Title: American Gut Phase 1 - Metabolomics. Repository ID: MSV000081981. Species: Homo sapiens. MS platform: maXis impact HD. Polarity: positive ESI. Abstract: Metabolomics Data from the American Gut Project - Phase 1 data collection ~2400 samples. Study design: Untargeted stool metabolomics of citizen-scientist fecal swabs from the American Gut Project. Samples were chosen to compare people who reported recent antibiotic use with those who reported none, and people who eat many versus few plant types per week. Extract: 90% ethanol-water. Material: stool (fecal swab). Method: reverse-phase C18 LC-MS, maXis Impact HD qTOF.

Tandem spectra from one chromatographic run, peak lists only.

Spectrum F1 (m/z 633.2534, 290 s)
633.252 <73>
631.353 <17>
425.128 <14>
353.222 <17>
299.140 <51>
296.886 <15>
271.141 <14>
271.108 <16>
265.159 <16>
255.110 <26>
246.276 <14>
229.108 <16>
221.141 <43>
207.798 <15>
199.125 <15>
188.104 <27>
177.113 <60>
168.105 <16>
161.129 <14>
146.092 <25>
144.077 <20>
135.089 <13>
133.085 <100>
131.076 <19>
124.081 <43>
102.067 <33>
89.059 <89>
80.055 <19>

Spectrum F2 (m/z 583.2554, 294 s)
583.258 <100>
523.238 <5>
474.243 <3>
465.224 <4>
463.215 <3>
343.845 <3>
336.709 <3>
302.165 <4>
299.138 <6>
298.126 <16>
297.123 <50>
269.128 <5>
238.114 <3>
210.113 <3>
199.128 <4>
177.112 <7>
166.089 <6>
165.080 <3>
155.099 <4>
146.093 <5>
133.088 <12>
124.080 <7>
117.100 <3>
102.066 <3>
90.062 <3>
89.058 <8>
87.043 <3>
80.053 <3>

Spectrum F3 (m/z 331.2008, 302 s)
331.200 <16>
329.240 <5>
295.174 <4>
285.196 <22>
255.158 <4>
206.096 <9>
205.097 <100>
195.137 <5>
189.074 <10>
188.070 <86>
187.083 <4>
174.989 <4>
170.059 <11>
160.089 <4>
160.076 <5>
159.092 <51>
146.060 <15>
144.077 <3>
137.134 <3>
132.080 <5>
130.065 <12>
127.110 <5>
118.068 <5>
116.048 <4>
115.089 <3>
109.097 <3>
98.981 <6>
89.060 <3>

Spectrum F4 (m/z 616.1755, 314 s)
616.177 <100>
614.197 <6>
559.164 <6>
558.166 <10>
558.010 <5>
557.162 <32>
555.164 <7>
540.008 <11>
499.152 <7>
498.154 <25>
497.140 <6>
483.123 <7>
455.980 <10>
393.971 <7>
352.939 <6>
329.957 <6>
311.945 <8>
289.945 <13>
250.913 <6>
248.917 <9>
247.932 <12>
246.922 <15>
245.937 <23>
243.940 <6>
229.927 <6>
204.979 <6>
133.086 <8>
89.059 <7>

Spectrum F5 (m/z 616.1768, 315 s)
616.177 <100>
614.177 <10>
558.165 <9>
557.161 <29>
540.001 <3>
499.161 <6>
498.149 <18>
497.144 <6>
496.155 <4>
484.140 <3>
413.983 <3>
393.970 <5>
351.962 <3>
331.954 <5>
329.959 <4>
291.934 <3>
289.942 <3>
274.934 <4>
247.935 <4>
246.921 <3>
245.938 <6>
243.943 <3>
227.922 <4>
177.115 <4>
146.093 <3>
133.083 <3>
124.080 <3>
89.059 <4>

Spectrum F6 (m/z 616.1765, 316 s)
616.176 <100>
614.181 <13>
559.175 <3>
558.169 <14>
557.164 <36>
556.175 <2>
555.167 <4>
540.001 <5>
500.156 <3>
499.151 <7>
498.149 <26>
497.139 <8>
496.152 <4>
483.119 <4>
455.989 <3>
393.969 <3>
331.954 <2>
311.944 <2>
309.952 <3>
299.140 <4>
274.935 <3>
247.932 <3>
245.937 <3>
244.930 <2>
243.941 <3>
177.112 <3>
133.085 <3>
89.058 <2>

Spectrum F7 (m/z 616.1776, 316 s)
616.177 <100>
614.182 <12>
559.164 <3>
558.163 <13>
557.164 <26>
555.172 <2>
540.006 <3>
499.147 <8>
498.148 <23>
497.142 <8>
483.123 <2>
482.119 <2>
475.990 <2>
413.975 <2>
393.971 <2>
351.958 <2>
309.950 <2>
289.939 <2>
287.948 <2>
285.948 <2>
269.940 <2>
267.942 <2>
247.932 <2>
245.935 <4>
243.941 <3>
177.111 <2>
133.087 <2>
89.060 <3>

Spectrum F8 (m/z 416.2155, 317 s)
416.212 <4>
281.136 <2>
136.080 <1>
135.079 <20>
133.066 <1>
129.053 <1>
120.088 <12>
119.085 <100>
111.045 <1>
107.085 <4>
103.052 <1>

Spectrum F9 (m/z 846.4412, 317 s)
839.341 <3>
768.917 <2>
702.302 <2>
618.163 <3>
617.182 <5>
616.171 <19>
576.760 <2>
557.156 <3>
527.972 <2>
498.150 <8>
438.191 <4>
437.194 <29>
433.238 <10>
432.238 <30>
425.033 <3>
417.223 <6>
416.215 <26>
415.211 <100>
305.188 <3>
281.141 <10>
177.114 <3>
136.080 <5>
135.078 <26>
133.083 <3>
129.052 <5>
120.088 <8>
119.085 <58>
111.044 <2>

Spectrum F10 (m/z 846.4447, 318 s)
843.390 <10>
682.384 <7>
618.184 <7>
617.177 <27>
616.172 <100>
614.176 <9>
558.162 <8>
557.159 <18>
513.273 <7>
499.168 <7>
437.189 <35>
433.239 <11>
432.251 <15>
416.213 <29>
415.212 <69>
360.234 <7>
305.196 <8>
288.172 <8>
281.138 <16>
259.178 <8>
221.135 <8>
221.089 <8>
209.133 <7>
135.079 <9>
120.089 <7>
119.084 <35>
117.074 <8>
81.032 <9>

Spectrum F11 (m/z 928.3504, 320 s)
889.411 <3>
868.378 <3>
817.543 <4>
753.822 <3>
704.049 <3>
693.324 <3>
654.142 <3>
618.180 <10>
617.180 <42>
616.344 <4>
616.179 <100>
615.182 <6>
614.176 <19>
602.161 <4>
600.343 <3>
571.603 <3>
559.173 <4>
558.166 <15>
557.168 <24>
499.152 <7>
498.145 <9>
484.134 <3>
452.069 <3>
357.152 <4>
285.278 <4>
265.170 <4>
261.130 <3>
177.113 <3>

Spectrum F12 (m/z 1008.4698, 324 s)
634.187 <2>
619.188 <1>
618.179 <9>
617.180 <39>
616.177 <100>
615.182 <3>
614.179 <8>
559.168 <1>
558.165 <5>
557.163 <17>
555.164 <1>
499.153 <1>
498.150 <4>

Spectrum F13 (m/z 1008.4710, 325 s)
634.186 <2>
619.184 <1>
618.181 <8>
617.181 <44>
616.176 <100>
615.177 <2>
614.176 <8>
559.170 <1>
558.166 <7>
557.163 <16>
499.158 <2>
498.149 <4>

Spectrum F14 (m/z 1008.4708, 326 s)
1008.472 <1>
634.189 <2>
619.181 <1>
618.185 <8>
617.181 <39>
616.177 <100>
615.188 <3>
614.177 <10>
572.150 <1>
558.168 <5>
557.162 <18>
555.169 <1>
498.149 <4>

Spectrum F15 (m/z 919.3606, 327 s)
917.501 <12>
852.408 <9>
840.654 <10>
806.747 <9>
797.528 <7>
756.005 <8>
725.865 <10>
665.314 <9>
638.393 <8>
617.179 <50>
616.178 <100>
614.207 <8>
601.109 <7>
582.349 <8>
558.164 <17>
557.171 <29>
529.793 <15>
514.270 <9>
498.157 <9>
498.042 <8>
408.080 <7>
375.287 <7>
357.141 <9>
335.209 <8>
310.199 <8>
142.078 <7>
133.082 <8>
124.077 <8>

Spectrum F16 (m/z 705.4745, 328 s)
376.290 <2>
375.286 <10>
359.284 <2>
358.280 <26>
357.278 <100>
340.269 <2>
339.268 <5>
321.257 <2>
275.197 <2>
261.185 <2>
249.180 <1>
247.174 <1>
229.189 <2>
221.152 <3>
215.179 <3>
207.138 <2>
204.185 <2>
195.138 <2>
189.164 <3>
181.124 <1>
175.151 <2>
163.145 <1>
161.130 <2>
153.090 <1>
146.089 <1>
135.116 <2>
121.102 <2>
89.058 <1>

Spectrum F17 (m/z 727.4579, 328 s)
727.458 <3>
725.354 <2>
725.310 <2>
705.903 <2>
703.295 <2>
667.290 <2>
652.439 <2>
605.292 <3>
547.320 <2>
519.970 <2>
435.305 <4>
434.296 <7>
433.290 <12>
417.293 <5>
416.284 <35>
415.280 <100>
415.230 <2>
359.286 <2>
358.280 <6>
357.277 <6>
339.243 <2>
337.243 <3>
336.227 <2>
335.218 <20>
315.270 <2>
157.087 <4>
133.085 <3>
89.060 <2>

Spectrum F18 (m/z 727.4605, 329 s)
727.458 <3>
725.795 <2>
725.401 <2>
725.339 <3>
667.294 <2>
665.370 <2>
465.958 <2>
439.758 <2>
434.299 <10>
434.252 <2>
433.292 <19>
417.283 <2>
416.284 <35>
415.281 <100>
414.961 <2>
411.333 <2>
360.288 <2>
359.287 <4>
358.285 <4>
357.278 <7>
350.175 <2>
337.097 <3>
335.219 <6>
315.230 <2>
281.170 <2>
243.139 <2>
168.105 <3>
89.060 <3>

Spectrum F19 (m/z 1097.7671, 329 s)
788.603 <2>
787.600 <6>
786.594 <19>
785.594 <43>
785.512 <2>
767.587 <2>
622.036 <2>
616.190 <2>
376.291 <2>
375.323 <2>
375.288 <9>
359.286 <3>
358.282 <25>
357.279 <100>
357.220 <2>
339.269 <2>
338.929 <2>
321.257 <2>
275.197 <1>
247.165 <3>
221.151 <2>
209.154 <2>
195.139 <5>
193.121 <2>
185.134 <2>
175.149 <3>
161.133 <2>
147.113 <1>

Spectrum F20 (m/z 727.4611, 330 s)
725.390 <2>
725.334 <5>
703.287 <2>
668.310 <4>
667.297 <4>
657.349 <2>
607.265 <3>
545.265 <2>
517.297 <2>
472.370 <2>
434.294 <3>
433.296 <17>
417.276 <2>
416.284 <30>
415.283 <100>
415.102 <2>
413.795 <2>
413.266 <8>
389.987 <2>
358.280 <5>
357.271 <5>
335.220 <3>
225.168 <3>
169.100 <5>
165.110 <2>
143.094 <3>
133.085 <2>
89.056 <4>

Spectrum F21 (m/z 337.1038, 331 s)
337.107 <100>
335.315 <6>
335.219 <12>
334.971 <5>
294.209 <10>
270.197 <8>
254.176 <13>
210.223 <6>
201.160 <9>
200.146 <5>
197.027 <11>
183.903 <10>
156.093 <6>
111.118 <9>

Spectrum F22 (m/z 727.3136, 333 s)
727.318 <100>
725.339 <82>
724.456 <12>
724.358 <13>
718.074 <11>
668.305 <14>
667.304 <17>
665.314 <25>
647.388 <10>
608.296 <10>
607.267 <14>
481.172 <10>
424.182 <12>
413.272 <14>
407.659 <11>
371.161 <10>
363.240 <10>
332.226 <10>
285.181 <13>
270.842 <11>
225.163 <14>
194.103 <10>
190.107 <11>
175.120 <11>
143.086 <21>
139.079 <10>
117.067 <11>
81.069 <11>

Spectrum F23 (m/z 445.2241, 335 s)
445.228 <58>
443.338 <10>
442.199 <14>
437.201 <18>
431.168 <10>
419.171 <30>
402.244 <9>
401.169 <17>
401.125 <10>
397.287 <12>
383.150 <9>
383.122 <10>
335.108 <20>
333.096 <100>
327.214 <9>
310.128 <9>
279.117 <9>
263.995 <8>
258.990 <10>
251.064 <13>
220.971 <61>
207.133 <10>
204.963 <13>
202.963 <89>
154.982 <11>
145.112 <11>
116.011 <11>
114.132 <9>

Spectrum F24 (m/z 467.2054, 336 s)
467.206 <100>
465.307 <5>
458.222 <4>
442.181 <4>
431.316 <4>
421.131 <4>
419.165 <4>
408.326 <4>
406.317 <4>
405.248 <4>
401.153 <4>
379.245 <4>
356.087 <6>
355.078 <13>
347.328 <5>
347.220 <4>
311.091 <7>
247.118 <5>
242.952 <16>
198.965 <17>
162.063 <5>
150.122 <4>
140.073 <5>
134.102 <5>
123.114 <4>
120.082 <5>
95.083 <4>
94.074 <3>

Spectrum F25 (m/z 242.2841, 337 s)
242.285 <100>
225.203 <12>
189.126 <8>

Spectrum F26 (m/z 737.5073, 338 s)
737.503 <100>
735.348 <2>
733.531 <1>
703.786 <1>
688.801 <2>
679.295 <4>
673.723 <1>
659.402 <1>
657.313 <1>
643.973 <1>
621.318 <2>
619.268 <2>
615.799 <1>
508.250 <1>
425.177 <1>
381.215 <2>
297.180 <3>
291.236 <1>
265.165 <2>
243.152 <2>
221.140 <1>
210.115 <1>
199.122 <3>
177.110 <2>
146.096 <2>
145.097 <1>
133.086 <6>
89.057 <1>

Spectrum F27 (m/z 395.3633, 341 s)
395.364 <100>
393.242 <5>
379.305 <4>
379.167 <2>
378.791 <3>
378.351 <7>
377.353 <16>
377.310 <4>
376.329 <3>
357.150 <2>
335.305 <3>
311.183 <4>
309.154 <2>
199.187 <2>
199.142 <2>
198.187 <14>
197.200 <28>
188.143 <2>
181.132 <3>
171.134 <2>
164.075 <3>
163.152 <3>
124.118 <3>
120.082 <3>
98.984 <2>
85.061 <2>
84.960 <3>
82.074 <3>

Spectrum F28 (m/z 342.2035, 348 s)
342.202 <100>
340.260 <3>
327.111 <3>
325.247 <5>
325.192 <2>
304.230 <3>
296.190 <2>
294.096 <3>
289.132 <2>
287.242 <4>
225.107 <3>
177.035 <2>
173.098 <4>
142.066 <3>
91.052 <5>

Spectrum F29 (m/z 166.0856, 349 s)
166.087 <54>
124.085 <21>
120.080 <100>
109.070 <10>

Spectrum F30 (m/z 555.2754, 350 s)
555.281 <100>
551.111 <8>
536.144 <9>
530.198 <10>
513.334 <14>
508.250 <10>
496.282 <8>
495.251 <25>
494.274 <10>
427.107 <9>
408.687 <8>
374.710 <10>
368.276 <8>
360.739 <10>
353.125 <8>
352.233 <8>
254.142 <10>
247.236 <7>
200.094 <12>
177.125 <24>
159.115 <15>
157.102 <7>
146.057 <8>
133.096 <7>
123.981 <9>
123.115 <8>
117.069 <10>
89.054 <8>

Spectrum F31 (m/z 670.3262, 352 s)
670.319 <100>
668.354 <13>
668.275 <7>
667.344 <11>
667.090 <10>
651.239 <7>
611.291 <10>
610.293 <9>
609.293 <53>
549.267 <29>
549.213 <11>
489.242 <11>
448.247 <8>
414.295 <9>
344.216 <7>
323.200 <9>
305.212 <9>
287.207 <8>
287.144 <7>
254.146 <8>
253.759 <7>
227.180 <66>
221.137 <8>
187.093 <7>
171.119 <8>
160.079 <7>
145.105 <7>
133.082 <7>

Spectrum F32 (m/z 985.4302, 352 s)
985.434 <100>
983.471 <17>
983.434 <17>
981.575 <9>
938.541 <10>
926.402 <17>
925.399 <19>
923.482 <9>
805.384 <17>
752.076 <9>
683.364 <10>
643.320 <9>
625.280 <16>
614.774 <9>
569.302 <10>
565.279 <14>
534.043 <10>
478.925 <11>
321.190 <10>
270.118 <11>
249.164 <9>
232.122 <10>
203.127 <10>
193.042 <9>
190.123 <19>
143.091 <14>
133.097 <12>
87.042 <9>

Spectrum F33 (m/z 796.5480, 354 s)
796.549 <100>
794.540 <3>
793.967 <4>
793.580 <4>
793.457 <4>
792.608 <3>
792.463 <3>
780.508 <3>
734.758 <3>
727.460 <4>
677.348 <3>
665.958 <3>
467.208 <3>
454.280 <3>
453.292 <3>
423.190 <3>
415.203 <3>
387.232 <3>
381.056 <3>
355.089 <3>
351.194 <3>
282.277 <3>
256.150 <3>
209.122 <3>
166.087 <3>
149.138 <3>
133.084 <3>
87.043 <4>

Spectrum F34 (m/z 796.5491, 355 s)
796.550 <100>
794.587 <3>
794.354 <4>
794.151 <4>
793.352 <3>
793.264 <3>
792.570 <9>
772.080 <3>
769.803 <4>
768.408 <4>
716.872 <3>
675.472 <5>
661.333 <3>
620.368 <3>
519.072 <4>
476.472 <3>
467.207 <6>
455.034 <3>
454.325 <3>
377.127 <3>
332.679 <3>
298.175 <3>
241.192 <3>
199.180 <3>
177.111 <4>
161.134 <3>
133.087 <4>
111.116 <3>

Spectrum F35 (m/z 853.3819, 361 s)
853.382 <100>
851.433 <8>
850.949 <14>
839.555 <10>
801.992 <14>
795.366 <9>
794.353 <13>
793.345 <10>
757.409 <8>
750.291 <10>
735.972 <10>
733.345 <10>
702.675 <11>
673.358 <8>
534.315 <9>
507.301 <9>
439.230 <17>
433.234 <17>
396.067 <9>
373.231 <9>
330.914 <10>
320.157 <14>
260.124 <10>
179.134 <11>
177.162 <8>
153.061 <10>
133.086 <13>
119.087 <8>

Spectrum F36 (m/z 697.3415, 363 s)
697.342 <100>
695.359 <46>
694.450 <7>
694.351 <8>
694.072 <6>
681.384 <9>
638.328 <10>
637.319 <27>
635.336 <14>
578.315 <8>
577.290 <7>
575.317 <13>
518.278 <11>
515.306 <7>
457.256 <13>
412.232 <7>
409.189 <6>
397.236 <8>
359.201 <7>
325.272 <6>
258.156 <7>
255.205 <7>
243.005 <8>
227.185 <6>
186.142 <7>
173.125 <7>
171.113 <8>
121.065 <9>

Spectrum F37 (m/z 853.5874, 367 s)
853.588 <100>
851.495 <3>
850.660 <3>
850.504 <2>
822.496 <2>
735.358 <2>
733.364 <2>
675.399 <2>
628.053 <3>
591.135 <2>
551.300 <2>
515.207 <2>
498.152 <2>
298.167 <2>
296.257 <2>
288.173 <2>
285.242 <2>
221.136 <2>
218.197 <2>
215.089 <2>
176.141 <2>
164.108 <2>
130.149 <2>
129.069 <2>
117.091 <6>
100.082 <2>
89.058 <3>
87.042 <3>

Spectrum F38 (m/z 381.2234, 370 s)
381.229 <100>
379.245 <11>
359.232 <7>
358.386 <6>
354.188 <5>
341.223 <9>
327.262 <5>
321.205 <17>
318.186 <7>
315.221 <5>
210.987 <4>
201.045 <6>
193.112 <4>
171.140 <5>
157.099 <4>
149.100 <6>
143.077 <4>
133.103 <5>
120.064 <5>
115.052 <7>
82.942 <4>

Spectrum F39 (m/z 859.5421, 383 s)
859.541 <100>
857.593 <1>
857.502 <1>
856.590 <3>
856.481 <1>
855.583 <6>
855.499 <1>
855.446 <1>
799.417 <1>
774.427 <2>
773.426 <4>
551.303 <1>
507.283 <1>
471.263 <1>
447.257 <1>
436.399 <1>
435.235 <1>
347.167 <1>
331.170 <1>
291.234 <2>
247.206 <1>
200.107 <1>
199.097 <1>
160.104 <1>
149.133 <1>
134.091 <1>
133.083 <1>
89.058 <2>

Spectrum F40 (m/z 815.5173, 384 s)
815.514 <100>
814.008 <1>
813.573 <1>
813.440 <1>
813.007 <2>
812.562 <5>
812.483 <1>
812.419 <2>
812.008 <1>
811.560 <7>
811.495 <1>
811.404 <2>
743.392 <1>
730.397 <1>
729.395 <2>
551.324 <1>
479.248 <1>
331.169 <1>
298.170 <1>
292.232 <1>
291.234 <1>
247.206 <1>
243.121 <1>
199.095 <1>
177.114 <1>
175.097 <1>
133.087 <3>
89.057 <1>

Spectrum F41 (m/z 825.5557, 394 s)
825.557 <100>
823.604 <2>
823.409 <7>
822.612 <3>
821.601 <6>
765.440 <1>
763.393 <1>
523.295 <1>
177.110 <1>
133.084 <1>
117.088 <1>
89.057 <1>

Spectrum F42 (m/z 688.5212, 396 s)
688.522 <100>
686.442 <1>
685.514 <1>
685.396 <2>
673.500 <2>
672.496 <5>
671.493 <13>
503.291 <1>
309.190 <2>
307.260 <1>
301.270 <2>
257.254 <1>
231.212 <1>
223.155 <2>
178.120 <2>
177.115 <7>
175.096 <1>
134.087 <3>
133.085 <21>
131.069 <3>
127.146 <1>
117.091 <4>
107.069 <2>
103.038 <1>
99.115 <3>
90.065 <1>
89.059 <23>
85.100 <1>

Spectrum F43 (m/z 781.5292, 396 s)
781.531 <100>
779.567 <1>
779.493 <1>
779.411 <1>
778.991 <1>
778.577 <1>
778.474 <1>
777.940 <1>
777.578 <5>
777.478 <1>
758.875 <1>
702.383 <1>
420.258 <1>
403.198 <1>
385.258 <1>
376.201 <1>
253.112 <1>
204.049 <1>
188.105 <1>
178.121 <1>
177.112 <1>
170.199 <1>
165.096 <1>
155.081 <1>
133.085 <1>
124.079 <1>
115.073 <1>
89.060 <2>

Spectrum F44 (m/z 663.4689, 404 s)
663.464 <100>
661.704 <3>
661.459 <3>
607.356 <11>
572.305 <3>
547.321 <4>
488.309 <3>
487.302 <4>
428.287 <5>
366.203 <3>
352.722 <3>
341.262 <3>
287.173 <3>
285.263 <3>
283.260 <3>
265.718 <3>
247.208 <3>
242.280 <4>
235.801 <3>
189.168 <4>
177.112 <6>
151.112 <3>
149.133 <4>
147.120 <4>
133.085 <6>
119.084 <5>
117.090 <4>
89.058 <6>

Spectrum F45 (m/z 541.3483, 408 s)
541.348 <100>
539.359 <9>
539.086 <8>
538.874 <11>
538.405 <5>
531.366 <7>
530.866 <9>
530.371 <8>
508.346 <10>
486.813 <5>
320.179 <6>
283.172 <5>
276.163 <4>
238.888 <6>
221.136 <8>
217.106 <5>
210.117 <6>
191.782 <6>
177.114 <8>
168.061 <4>
166.083 <6>
160.098 <4>
144.077 <5>
133.094 <7>
127.144 <4>
111.117 <4>
99.081 <4>
89.058 <8>

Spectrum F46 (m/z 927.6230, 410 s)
927.625 <100>
926.030 <1>
925.478 <25>
925.142 <2>
924.681 <3>
924.489 <3>
924.426 <1>
923.670 <9>
923.502 <2>
877.482 <1>
866.473 <3>
865.466 <6>
864.432 <1>
805.427 <2>
745.429 <2>
686.393 <1>
685.389 <5>
683.417 <2>
625.391 <1>
625.370 <2>
565.344 <2>
505.333 <2>
177.110 <2>
173.130 <1>
133.086 <2>
89.056 <1>
85.101 <1>
79.053 <2>

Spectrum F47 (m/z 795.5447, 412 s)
795.546 <100>
793.598 <1>
793.493 <1>
792.602 <2>
791.586 <3>
774.598 <1>
177.120 <1>
134.090 <1>
133.086 <1>
89.058 <1>

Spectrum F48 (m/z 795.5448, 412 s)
795.545 <100>
793.604 <1>
793.490 <1>
792.593 <3>
791.592 <3>
774.572 <1>
133.084 <1>
89.059 <1>

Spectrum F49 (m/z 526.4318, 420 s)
526.433 <71>
524.317 <2>
511.417 <6>
510.408 <22>
509.406 <100>
465.384 <2>
421.359 <2>
409.217 <2>
329.188 <2>
328.208 <3>
327.200 <20>
315.284 <4>
271.266 <4>
266.176 <2>
265.165 <2>
239.148 <2>
227.234 <2>
222.148 <2>
221.137 <3>
177.113 <17>
134.090 <4>
133.085 <32>
127.147 <2>
117.090 <2>
99.113 <2>
90.065 <2>
89.059 <29>
85.102 <6>

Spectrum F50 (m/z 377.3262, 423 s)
377.328 <100>
375.367 <12>
361.284 <5>
360.284 <9>
357.255 <8>
331.298 <6>
329.194 <7>
316.289 <6>
271.272 <10>
255.239 <6>
235.140 <7>
227.231 <7>
215.178 <8>
196.121 <7>
195.123 <68>
183.207 <16>
179.143 <6>
178.113 <7>
177.114 <15>
165.157 <7>
155.007 <7>
151.101 <13>
133.083 <48>
127.146 <7>
117.090 <8>
107.076 <15>
97.101 <8>
89.058 <73>

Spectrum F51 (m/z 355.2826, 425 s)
355.283 <100>
349.316 <7>
340.250 <2>
334.312 <4>
332.305 <6>
331.304 <19>
314.292 <2>
313.293 <7>
269.109 <2>
219.176 <3>
169.191 <2>
137.007 <2>
135.084 <2>
129.074 <3>
117.071 <6>
114.075 <2>
113.075 <4>
108.049 <4>
99.060 <2>
95.015 <2>
93.034 <2>
89.042 <3>
86.096 <3>
77.006 <6>
76.026 <3>
